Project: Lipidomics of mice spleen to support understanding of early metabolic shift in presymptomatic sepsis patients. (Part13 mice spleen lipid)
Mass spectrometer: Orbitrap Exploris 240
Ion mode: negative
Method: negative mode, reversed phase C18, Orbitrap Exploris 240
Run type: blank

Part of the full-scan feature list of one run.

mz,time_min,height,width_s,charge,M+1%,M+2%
599.528,13.37,8.4e4,13,-,-,-
757.413,13.37,7.2e4,3,-,-,-
609.557,13.38,1.6e5,14,1,46,-
626.253,13.38,7.0e4,34,-,-,-
491.359,13.39,1.8e5,43,1,41,-
618.221,13.40,1.2e5,47,-,-,-
626.547,13.40,1.1e5,11,1,32,-
203.074,13.40,8.0e4,47,-,-,-
498.847,13.42,6.4e4,105,-,-,-
259.934,13.44,9.2e4,270,-,-,-
446.102,13.44,9.0e4,42,-,-,-
677.545,13.44,6.5e4,11,-,-,-
203.082,13.47,8.4e4,32,-,-,-
692.340,13.48,1.3e5,3,1,36,-
355.158,13.50,6.7e4,8,-,-,-
310.931,13.56,2.9e5,329,-,-,-
644.850,13.60,6.7e4,92,-,-,-
1254.148,13.62,1.8e5,3,1,98,84
1173.289,13.62,1.7e5,3,1,105,100
1243.257,13.62,1.5e5,3,1,113,102
1253.151,13.62,1.3e5,3,-,-,-
1252.150,13.62,9.5e4,3,-,-,-
1262.178,13.62,7.5e4,3,1,118,-
223.028,13.62,6.1e4,3,-,-,-
1165.260,13.63,7.6e4,3,1,65,66
737.593,13.91,7.1e4,10,-,-,-
1336.197,13.94,6.5e4,3,1,91,-
1328.166,13.95,1.4e5,3,1,90,93
1317.276,13.95,1.1e5,3,1,102,105
1247.310,13.95,8.5e4,3,1,121,-
1326.169,13.95,7.2e4,3,1,119,-
637.589,14.07,8.0e4,8,1,43,-
720.371,14.10,1.1e5,3,1,37,-
1402.186,14.21,8.2e4,3,1,96,87
1391.297,14.21,6.0e4,3,1,101,-
748.402,14.63,9.1e4,3,1,47,-
609.594,14.86,1.3e5,4,1,45,-
626.583,14.86,8.3e4,3,1,44,-
825.415,14.86,6.2e4,3,-,-,-
776.434,15.08,7.1e4,4,-,-,-
768.708,15.54,6.3e4,8,1,52,-
368.889,15.86,1.2e5,299,-,-,-
805.623,15.86,7.0e4,42,-,-,-
796.739,15.90,9.6e4,5,1,42,-
504.864,16.36,7.4e4,272,-,-,-
395.908,16.64,7.1e4,294,-,-,-
877.662,16.85,8.7e4,5,1,59,47
491.359,16.86,1.6e5,11,-,-,-
920.711,16.86,9.4e4,9,1,46,-
377.273,16.87,1.3e5,28,1,24,-
650.867,16.87,9.6e4,69,-,-,-
572.851,16.87,9.4e4,10,-,-,-
609.558,16.87,7.1e4,6,1,35,-
640.839,16.87,6.4e4,103,-,-,-
378.918,16.88,2.8e5,322,-,-,-
446.906,16.88,1.6e5,298,-,-,-
436.877,16.88,8.1e4,278,-,-,-
226.966,16.89,1.7e5,282,-,-,-
492.362,16.89,6.7e4,11,-,-,-
329.085,16.89,6.2e4,10,-,-,-
582.880,16.90,1.3e5,222,1,21,-
718.855,16.90,6.3e4,105,-,-,-
919.709,16.91,1.2e5,8,-,-,-
303.939,18.06,8.3e4,244,-,-,-
340.203,18.48,6.0e4,88,-,-,-
228.903,18.86,8.0e4,207,-,-,-
312.172,18.86,7.2e4,207,-,-,-
379.156,18.87,9.4e4,228,-,-,-
421.226,18.91,1.2e5,292,-,-,-
313.880,19.04,6.7e4,112,-,-,-
291.200,19.13,6.2e4,122,-,-,-
277.184,19.15,6.7e4,63,-,-,-
326.188,19.23,8.9e4,163,-,-,-
265.148,19.36,8.2e4,180,-,-,-
357.878,19.66,6.8e4,94,-,-,-
255.922,19.82,8.5e4,183,-,-,-
500.852,20.04,9.8e4,32,-,-,-
527.872,20.04,9.4e4,106,-,-,-
212.911,20.07,8.2e4,64,-,-,-
407.187,20.07,7.0e4,151,-,-,-
393.172,20.15,1.1e5,241,-,-,-
299.919,20.23,1.1e5,191,-,-,-
323.909,20.32,1.2e5,200,-,-,-
570.837,20.40,6.1e4,87,-,-,-
394.890,20.51,1.4e5,5,-,-,-
326.903,20.51,8.3e4,10,-,-,-
458.867,20.54,6.3e4,65,-,-,-
595.859,20.55,9.6e4,97,-,-,-
401.925,20.57,1.8e5,162,-,-,-
296.890,20.57,1.2e5,234,-,-,-
663.846,20.57,9.4e4,80,-,-,-
333.938,20.58,2.5e5,175,-,-,-
265.951,20.62,2.0e5,181,-,-,-
238.932,20.69,3.4e5,226,-,-,-
459.884,20.72,8.6e4,158,-,-,-
271.921,20.74,7.9e4,172,-,-,-
731.833,20.74,7.1e4,56,-,-,-
325.906,20.80,6.1e4,34,-,-,-
391.897,20.83,1.0e5,128,-,-,-
202.940,20.85,8.4e4,101,-,-,-
469.913,20.87,1.5e5,104,-,-,-
364.877,20.87,8.1e4,127,-,-,-
435.894,20.89,1.4e5,123,-,-,-
432.865,20.89,7.6e4,32,-,-,-
231.932,20.95,2.0e5,232,-,-,-
298.887,20.95,8.0e4,189,-,-,-
240.929,20.96,1.4e5,121,-,-,-
376.903,20.96,8.9e4,95,-,-,-
502.850,20.96,6.8e4,24,-,-,-
201.941,20.96,6.3e4,12,-,-,-
720.789,20.96,6.2e4,30,-,-,-
355.158,20.96,5.9e4,8,-,-,-
367.906,20.97,2.3e5,134,-,-,-
568.840,20.97,1.0e5,110,-,-,-
638.824,20.97,7.8e4,12,-,-,-
799.819,20.97,7.3e4,8,-,-,-
442.894,20.98,3.1e5,81,-,-,-
580.866,20.98,1.3e5,9,-,-,-
636.827,20.98,9.2e4,74,-,-,-
306.919,20.99,3.9e5,192,-,-,-
646.856,20.99,2.8e5,9,-,-,-
374.906,20.99,2.6e5,118,-,-,-
605.888,20.99,1.6e5,77,-,-,-
537.901,20.99,1.4e5,94,-,-,-
512.878,20.99,1.1e5,21,-,-,-
444.891,20.99,1.1e5,7,-,-,-
673.874,20.99,1.1e5,64,-,-,-
772.801,20.99,1.0e5,5,-,-,-
217.865,20.99,1.0e5,7,-,-,-
624.861,20.99,1.0e5,5,-,-,-
704.814,20.99,9.1e4,13,1,65,59
571.869,20.99,8.5e4,22,-,-,-
311.944,20.99,7.4e4,3,-,-,-
386.939,20.99,7.1e4,5,-,-,-
284.924,20.99,7.0e4,11,-,-,-
732.815,20.99,6.8e4,9,-,-,-
908.775,20.99,6.6e4,4,-,-,-
714.843,21.00,3.5e5,6,-,-,-
439.888,21.00,3.3e5,7,-,-,-
510.881,21.00,3.3e5,66,-,-,-
782.830,21.00,2.1e5,7,-,-,-
850.818,21.00,1.8e5,6,-,-,-
847.813,21.00,1.5e5,5,-,-,-
317.951,21.00,1.4e5,7,1,30,-
741.859,21.00,1.4e5,6,-,-,-
308.917,21.00,1.3e5,85,-,-,-
986.791,21.00,1.3e5,3,-,-,-
503.881,21.00,1.3e5,35,-,-,-
918.805,21.00,1.3e5,6,-,-,-
556.874,21.00,1.3e5,5,-,-,-
708.827,21.00,1.2e5,10,-,-,-
352.911,21.00,1.1e5,7,-,-,-
716.841,21.00,1.1e5,5,-,-,-
757.834,21.00,1.1e5,5,-,-,-
692.849,21.00,1.0e5,3,-,-,-
526.855,21.00,9.8e4,59,-,-,-
809.846,21.00,9.6e4,7,-,-,-
379.931,21.00,9.5e4,8,-,-,-
648.853,21.00,9.4e4,8,-,-,-
760.836,21.00,9.3e4,6,-,-,-
912.788,21.00,9.1e4,9,-,-,-
828.823,21.00,8.7e4,4,-,-,-
784.832,21.00,8.5e4,6,-,-,-
488.887,21.00,8.2e4,3,-,-,-
689.845,21.00,7.9e4,10,-,-,-
840.788,21.00,6.8e4,7,-,-,-
788.779,21.00,6.0e4,4,-,-,-
961.795,21.00,5.9e4,5,-,-,-
235.926,21.01,7.2e5,11,1,6,-
430.928,21.01,3.9e5,7,1,26,21
634.890,21.01,3.6e5,7,1,24,21
371.901,21.01,3.6e5,8,-,-,-
860.847,21.01,3.3e5,5,-,-,-
578.869,21.01,3.0e5,45,1,14,-
343.995,21.01,2.3e5,15,-,-,-
507.876,21.01,2.1e5,5,-,-,-
643.850,21.01,1.7e5,7,-,-,-
711.837,21.01,1.7e5,7,-,-,-
215.868,21.01,1.7e5,7,-,-,-
575.863,21.01,1.6e5,6,-,-,-
730.821,21.01,1.3e5,9,-,-,-
296.951,21.01,1.3e5,8,-,-,-
204.940,21.01,1.2e5,69,-,-,-
915.798,21.01,1.1e5,5,-,-,-
776.816,21.01,9.4e4,8,-,-,-
974.827,21.01,9.3e4,4,-,-,-
825.820,21.01,9.0e4,7,-,-,-
659.825,21.01,8.7e4,7,-,-,-
727.812,21.01,8.7e4,7,-,-,-
863.787,21.01,8.1e4,9,-,-,-
621.860,21.01,8.1e4,14,-,-,-
205.988,21.01,8.0e4,7,-,-,-
488.828,21.01,7.4e4,4,-,-,-
402.885,21.01,7.3e4,8,-,-,-
201.071,21.01,6.5e4,8,-,-,-
1051.774,21.01,6.4e4,4,-,-,-
1054.781,21.01,6.2e4,4,-,-,-
408.934,21.01,6.1e4,11,-,-,-
248.960,21.02,2.2e6,9,1,4,2
202.079,21.02,1.0e6,9,1,16,-
724.872,21.02,7.8e5,5,1,13,-
792.860,21.02,5.2e5,5,1,14,-
740.846,21.02,4.2e5,5,-,-,-
498.915,21.02,3.1e5,7,1,20,14
854.829,21.02,2.6e5,6,1,31,-
770.865,21.02,2.5e5,5,1,27,20
922.817,21.02,2.4e5,5,1,36,-
944.809,21.02,1.7e5,5,-,-,-
996.823,21.02,1.5e5,5,-,-,-
838.853,21.02,1.5e5,7,-,-,-
400.909,21.02,1.5e5,7,-,-,-
1002.771,21.02,1.5e5,5,-,-,-
779.825,21.02,1.4e5,6,-,-,-
203.074,21.02,1.3e5,9,-,-,-
1080.785,21.02,1.2e5,3,-,-,-
893.805,21.02,1.2e5,5,-,-,-
934.783,21.02,1.1e5,7,-,-,-
872.805,21.02,1.0e5,4,-,-,-
892.796,21.02,9.9e4,5,-,-,-
980.777,21.02,8.7e4,9,-,-,-
896.813,21.02,8.4e4,7,-,-,-
795.799,21.02,8.2e4,5,-,-,-
552.858,21.02,8.0e4,3,-,-,-
1148.769,21.02,7.5e4,3,-,-,-
710.826,21.02,7.0e4,7,-,-,-
347.003,21.02,7.0e4,4,-,-,-
639.856,21.02,6.9e4,18,-,-,-
796.799,21.02,6.8e4,11,-,-,-
1194.765,21.02,6.8e4,3,-,-,-
1029.783,21.02,6.8e4,7,-,-,-
750.805,21.02,6.7e4,7,-,-,-
914.787,21.02,6.6e4,4,-,-,-
852.818,21.02,6.3e4,5,-,-,-
680.883,21.02,6.0e4,7,-,-,-
316.948,21.04,2.1e6,7,-,-,-
452.923,21.04,1.5e6,6,1,7,-
384.935,21.04,1.5e6,7,1,7,-
520.910,21.04,1.4e6,6,1,9,3
588.897,21.04,1.4e6,6,1,11,8
656.885,21.04,8.8e5,6,1,10,-
226.966,21.04,8.6e5,11,1,17,15
604.871,21.04,5.7e5,5,-,-,-
566.903,21.04,5.2e5,6,1,21,13
536.884,21.04,4.8e5,5,-,-,-
718.854,21.04,4.8e5,6,1,22,9
672.858,21.04,4.5e5,5,-,-,-
786.841,21.04,4.1e5,6,1,20,15
808.833,21.04,3.9e5,5,-,-,-
203.087,21.04,3.4e5,9,-,-,-
468.897,21.04,3.3e5,7,-,-,-
702.878,21.04,3.1e5,6,1,22,26
876.821,21.04,2.7e5,5,1,32,19
928.835,21.04,2.3e5,5,-,-,-
734.829,21.04,2.1e5,7,1,37,27
990.803,21.04,1.5e5,6,-,-,-
696.860,21.04,1.5e5,8,-,-,-
756.821,21.04,1.5e5,5,-,-,-
1006.778,21.04,1.5e5,6,-,-,-
938.790,21.04,1.4e5,7,1,40,-
332.922,21.04,1.4e5,8,-,-,-
906.840,21.04,1.3e5,5,-,-,-
662.834,21.04,1.3e5,11,-,-,-
1058.790,21.04,1.2e5,3,-,-,-
1012.796,21.04,1.2e5,4,-,-,-
1032.786,21.04,1.1e5,3,-,-,-
1070.756,21.04,1.0e5,5,-,-,-
1080.718,21.04,8.1e4,4,-,-,-
1052.769,21.04,7.7e4,5,-,-,-
542.841,21.04,7.2e4,7,-,-,-
868.791,21.04,6.3e4,7,-,-,-
1116.750,21.04,6.1e4,6,-,-,-
606.874,21.04,6.1e4,7,-,-,-
968.811,21.04,6.1e4,6,-,-,-
1132.734,21.04,5.9e4,5,-,-,-
362.941,21.05,1.2e6,8,1,20,17
294.953,21.05,8.8e5,9,1,16,-
582.880,21.05,5.1e5,8,-,-,-
446.905,21.05,3.9e5,9,-,-,-
666.842,21.05,1.9e5,7,-,-,-
802.816,21.05,1.9e5,6,1,52,-
628.873,21.05,1.5e5,10,-,-,-
824.808,21.05,1.5e5,5,-,-,-
688.833,21.05,1.4e5,5,-,-,-
866.796,21.05,1.4e5,8,-,-,-
848.812,21.05,1.1e5,7,-,-,-
832.835,21.05,1.1e5,7,-,-,-
900.822,21.05,1.0e5,6,-,-,-
620.845,21.05,1.0e5,7,-,-,-
1018.750,21.05,9.1e4,5,-,-,-
1074.767,21.05,9.0e4,5,-,-,-
928.772,21.05,8.6e4,7,1,38,-
264.934,21.05,7.9e4,7,-,-,-
864.786,21.05,7.9e4,7,-,-,-
932.776,21.05,7.9e4,6,-,-,-
612.896,21.05,7.4e4,8,-,-,-
1000.763,21.05,7.1e4,5,-,-,-
378.918,21.06,6.6e5,11,-,-,-
650.867,21.06,5.4e5,7,1,18,-
514.893,21.06,5.3e5,7,1,10,-
310.931,21.06,4.0e5,16,-,-,-
598.854,21.06,2.0e5,8,-,-,-
712.837,21.06,1.7e5,12,-,-,-
530.867,21.06,1.7e5,9,-,-,-
870.803,21.06,1.7e5,7,-,-,-
764.848,21.06,1.2e5,5,1,36,-
844.802,21.06,1.1e5,7,-,-,-
996.759,21.06,1.1e5,6,-,-,-
950.763,21.06,1.1e5,5,-,-,-
882.773,21.06,1.1e5,5,-,-,-
724.808,21.06,1.0e5,7,-,-,-
390.892,21.06,9.8e4,7,-,-,-
640.840,21.06,9.2e4,9,-,-,-
1086.737,21.06,8.6e4,5,-,-,-
814.786,21.06,8.4e4,6,-,-,-
462.880,21.06,7.9e4,7,-,-,-
944.747,21.06,7.8e4,7,-,-,-
544.908,21.06,7.4e4,5,-,-,-
1064.746,21.06,7.2e4,7,-,-,-
1138.739,21.06,7.0e4,3,-,-,-
233.931,21.06,7.0e4,11,-,-,-
954.764,21.06,6.4e4,5,-,-,-
728.812,21.06,6.0e4,11,-,-,-
798.809,21.07,1.5e5,9,-,-,-
594.854,21.07,1.1e5,4,-,-,-
458.880,21.07,1.1e5,7,-,-,-
792.795,21.07,8.5e4,8,-,-,-
678.813,21.07,7.6e4,5,-,-,-
758.830,21.07,7.1e4,3,-,-,-
781.827,21.07,6.1e4,5,-,-,-
916.798,21.08,9.4e4,7,-,-,-
526.867,21.08,9.4e4,6,-,-,-
1012.734,21.08,7.1e4,4,-,-,-
746.799,21.08,6.4e4,6,-,-,-
682.817,21.08,6.2e4,10,-,-,-
254.917,21.09,1.9e5,9,-,-,-
322.904,21.09,1.6e5,7,-,-,-
560.886,21.09,1.3e5,13,-,-,-
656.824,21.09,1.0e5,8,-,-,-
572.853,21.09,9.3e4,9,-,-,-
644.850,21.10,1.6e5,14,-,-,-
492.898,21.10,1.3e5,13,-,-,-
780.825,21.10,1.2e5,10,-,-,-
588.837,21.10,9.9e4,8,-,-,-
876.759,21.10,7.3e4,3,-,-,-
770.802,21.11,6.6e4,5,-,-,-
420.841,21.12,1.4e5,10,-,-,-
488.828,21.12,7.4e4,3,-,-,-
410.812,21.12,7.2e4,11,-,-,-
452.862,21.14,7.8e4,11,-,-,-
520.850,21.15,6.6e4,9,-,-,-
576.863,21.16,1.6e5,20,-,-,-
384.875,21.16,8.0e4,16,-,-,-
201.941,21.16,6.2e4,13,-,-,-
650.807,21.18,6.9e4,13,-,-,-
272.959,21.19,1.3e5,23,-,-,-
424.911,21.19,1.3e5,21,-,-,-
356.923,21.19,9.4e4,24,-,-,-
690.844,21.19,6.9e4,11,-,-,-
592.837,21.19,6.5e4,19,-,-,-
229.921,21.21,3.8e5,6,-,-,-
221.889,21.21,1.4e5,3,-,-,-
252.927,21.21,1.0e5,9,-,-,-
225.798,21.21,8.8e4,9,-,-,-
227.796,21.21,8.5e4,6,-,-,-
244.895,21.21,6.8e4,3,-,-,-
514.833,21.24,8.3e4,17,-,-,-
249.978,21.25,5.4e5,7,1,10,-
352.853,21.25,2.1e5,3,-,-,-
205.988,21.25,1.3e5,4,-,-,-
469.781,21.25,1.2e5,5,-,-,-
241.946,21.25,1.1e5,7,-,-,-
660.710,21.25,1.0e5,4,-,-,-
618.786,21.25,7.6e4,7,-,-,-
307.936,21.25,6.1e4,8,-,-,-
622.856,21.26,8.0e4,22,-,-,-
508.876,21.27,1.9e5,24,-,-,-
706.821,21.27,8.1e4,18,-,-,-
774.808,21.27,6.4e4,19,-,-,-
554.869,21.35,9.7e4,21,-,-,-
644.790,21.35,8.8e4,22,-,-,-
249.978,21.37,6.1e5,3,-,-,-
225.897,21.37,4.5e5,3,-,-,-
239.949,21.37,4.4e5,3,-,-,-
352.853,21.37,1.7e5,3,-,-,-
227.894,21.37,1.7e5,3,-,-,-
205.988,21.37,1.2e5,3,-,-,-
304.870,21.37,7.4e4,5,-,-,-
616.839,21.39,7.9e4,27,-,-,-
352.854,21.43,1.2e5,3,-,-,-
289.938,21.44,9.0e4,36,-,-,-
203.074,21.49,9.5e4,11,-,-,-
241.946,21.49,9.0e4,3,-,-,-
249.978,21.71,5.4e5,3,-,-,-
352.854,21.71,3.3e5,4,-,-,-
205.988,21.71,1.2e5,3,-,-,-
304.870,21.71,8.0e4,5,-,-,-
482.811,21.71,7.5e4,4,-,-,-
307.936,21.71,6.5e4,3,-,-,-
